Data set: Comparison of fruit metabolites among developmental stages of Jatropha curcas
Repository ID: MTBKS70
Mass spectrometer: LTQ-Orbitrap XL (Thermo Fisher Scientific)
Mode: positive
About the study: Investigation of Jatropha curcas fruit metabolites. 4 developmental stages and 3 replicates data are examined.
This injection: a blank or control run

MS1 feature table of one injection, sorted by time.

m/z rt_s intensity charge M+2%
101.060 390 2.8e4 - -
411.203 390 1.5e4 - -
185.099 390 1.5e4 - -
205.030 392 2.0e4 - -
548.270 392 1.7e4 - -
213.185 394 2.7e4 - -
555.935 394 2.3e4 - -
215.164 394 2.1e4 - -
235.186 396 8.0e4 - -
163.000 396 3.4e4 - -
608.268 396 2.5e4 - -
376.048 396 2.4e4 - -
376.028 396 2.3e4 - -
810.386 398 2.2e4 2 -
219.064 398 2.0e4 - -
135.005 398 1.8e4 - -
178.027 400 7.0e4 - -
199.230 400 1.8e4 - -
1133.740 400 1.6e4 - -
235.169 402 3.7e4 - -
180.159 402 2.9e4 - -
1080.886 402 2.8e4 - -
188.742 402 2.0e4 - -
238.201 402 1.7e4 - -
412.202 404 5.8e4 - -
235.192 404 2.1e4 - -
211.169 404 2.0e4 - -
153.016 405 5.3e4 - -
427.378 405 2.7e4 - -
559.254 405 2.0e4 - -
177.031 405 2.0e4 - -
242.035 405 1.8e4 - -
383.032 405 1.7e4 - -
185.153 405 1.6e4 - -
198.126 405 1.6e4 - -
241.068 405 1.5e4 - -
251.201 407 2.3e4 - -
197.154 407 2.2e4 - -
1149.762 407 2.2e4 - -
111.117 407 2.1e4 - -
191.049 407 2.0e4 - -
193.065 407 1.8e4 - -
178.036 409 4.6e4 - -
268.061 409 3.0e4 - -
186.076 409 2.5e4 - -
218.079 409 2.4e4 - -
577.236 409 2.2e4 - -
257.116 409 1.8e4 - -
196.091 409 1.8e4 - -
284.295 409 1.6e4 - -
472.436 409 1.5e4 - -
235.188 411 3.4e4 - -
570.826 411 3.2e4 - -
111.020 411 1.9e4 - -
180.081 411 1.7e4 - -
239.237 411 1.6e4 - -
171.101 413 2.4e4 - -
552.856 413 1.6e4 - -
251.175 413 1.5e4 - -
227.034 415 6.0e4 - -
819.916 415 5.5e4 - -
555.601 415 5.1e4 1 -
235.187 415 4.6e4 - -
1104.705 415 3.2e4 - -
199.229 415 2.8e4 - -
554.602 415 2.4e4 - -
215.164 415 2.0e4 - -
380.042 417 3.3e4 - -
185.117 417 3.1e4 - -
195.044 417 2.6e4 - -
199.227 417 2.6e4 - -
577.112 417 2.0e4 - -
820.414 417 1.8e4 - -
416.702 417 1.7e4 - -
255.120 419 4.3e4 - -
272.258 419 1.7e4 - -
238.201 419 1.7e4 - -
101.096 420 2.3e4 - -
197.117 420 2.0e4 - -
252.071 420 1.7e4 - -
577.147 420 1.6e4 - -
170.066 420 1.4e4 - -
232.980 422 7.3e4 - -
185.985 422 4.7e4 - -
220.039 422 4.1e4 - -
158.961 422 2.2e4 - -
577.083 422 2.0e4 - -
123.127 422 1.4e4 - -
186.956 424 4.6e4 - -
197.081 424 2.9e4 - -
173.099 424 1.8e4 - -
111.117 424 1.6e4 - -
252.011 424 1.5e4 - -
128.951 424 1.4e4 - -
190.995 426 6.3e4 - -
232.021 426 5.4e4 - -
251.052 426 4.0e4 - -
130.050 426 3.3e4 - -
223.021 426 3.3e4 - -
209.006 426 1.8e4 - -
129.055 426 1.4e4 - -
151.035 428 3.6e4 - -
141.014 428 3.3e4 - -
577.165 428 2.2e4 - -
188.129 428 1.9e4 - -
171.992 428 1.8e4 - -
309.004 428 1.5e4 - -
235.176 430 5.4e4 - -
184.112 430 1.9e4 - -
269.045 430 1.8e4 - -
201.148 432 1.9e4 - -
157.999 432 1.6e4 - -
178.009 432 1.6e4 - -
209.060 434 5.8e4 - -
181.029 434 4.5e4 - -
159.102 434 3.0e4 - -
577.312 434 2.1e4 - -
255.066 434 1.9e4 - -
311.984 434 1.6e4 - -
415.448 435 5.9e4 - -
209.042 435 2.7e4 - -
237.073 435 2.4e4 - -
218.042 435 2.0e4 - -
576.992 435 1.9e4 - -
205.143 435 1.6e4 - -
227.089 437 4.9e4 - -
121.008 437 4.6e4 - -
812.920 437 3.5e4 - -
198.985 437 3.5e4 - -
305.066 437 3.1e4 - -
255.084 437 2.8e4 - -
155.029 437 2.7e4 - -
121.125 437 2.5e4 - -
111.020 437 1.9e4 - -
285.221 437 1.5e4 - -
223.040 439 4.5e4 - -
821.406 439 4.2e4 - -
123.003 439 3.2e4 - -
157.086 439 2.5e4 - -
277.035 439 2.2e4 - -
211.169 439 2.1e4 - -
259.061 441 3.3e4 - -
181.047 441 2.3e4 - -
283.097 441 2.0e4 - -
183.061 441 1.9e4 - -
210.054 441 1.9e4 - -
130.086 441 1.7e4 - -
239.237 441 1.6e4 - -
556.607 441 1.5e4 - -
208.058 443 6.5e4 - -
162.034 443 3.2e4 - -
411.454 443 2.7e4 - -
188.729 443 2.6e4 - -
136.035 443 2.2e4 - -
242.050 443 2.1e4 - -
416.201 443 2.0e4 - -
559.253 443 1.7e4 - -
177.016 443 1.6e4 - -
301.108 445 7.8e4 - -
116.029 445 6.0e4 - -
273.076 445 4.5e4 - -
209.078 445 4.5e4 - -
192.043 445 4.2e4 - -
470.357 445 2.3e4 - -
577.098 445 2.3e4 - -
415.950 445 2.0e4 - -
820.417 445 1.8e4 - -
555.601 447 4.2e4 - -
579.944 447 2.5e4 - -
176.086 447 1.9e4 - -
159.113 447 1.9e4 - -
333.098 447 1.7e4 - -
212.016 447 1.5e4 - -
125.039 447 1.4e4 - -
245.009 448 5.7e4 - -
579.276 448 5.7e4 - -
111.023 448 3.4e4 - -
197.058 448 2.8e4 - -
148.055 448 2.8e4 - -
810.889 448 1.9e4 - -
270.081 448 1.8e4 - -
657.266 448 1.6e4 - -
202.102 448 1.5e4 - -
548.598 450 7.6e4 - -
580.928 450 2.8e4 - -
161.050 450 2.3e4 - -
194.006 450 1.8e4 - -
205.026 450 1.8e4 - -
186.044 450 1.5e4 - -
835.910 450 1.4e4 - -
553.596 452 8.0e4 1 -
416.953 452 4.3e4 - -
145.035 452 3.4e4 - -
235.172 452 2.6e4 - -
826.911 452 2.5e4 - -
143.997 452 2.0e4 - -
327.123 452 1.9e4 - -
295.151 452 1.8e4 - -
308.269 452 1.7e4 - -
810.878 452 1.5e4 - -
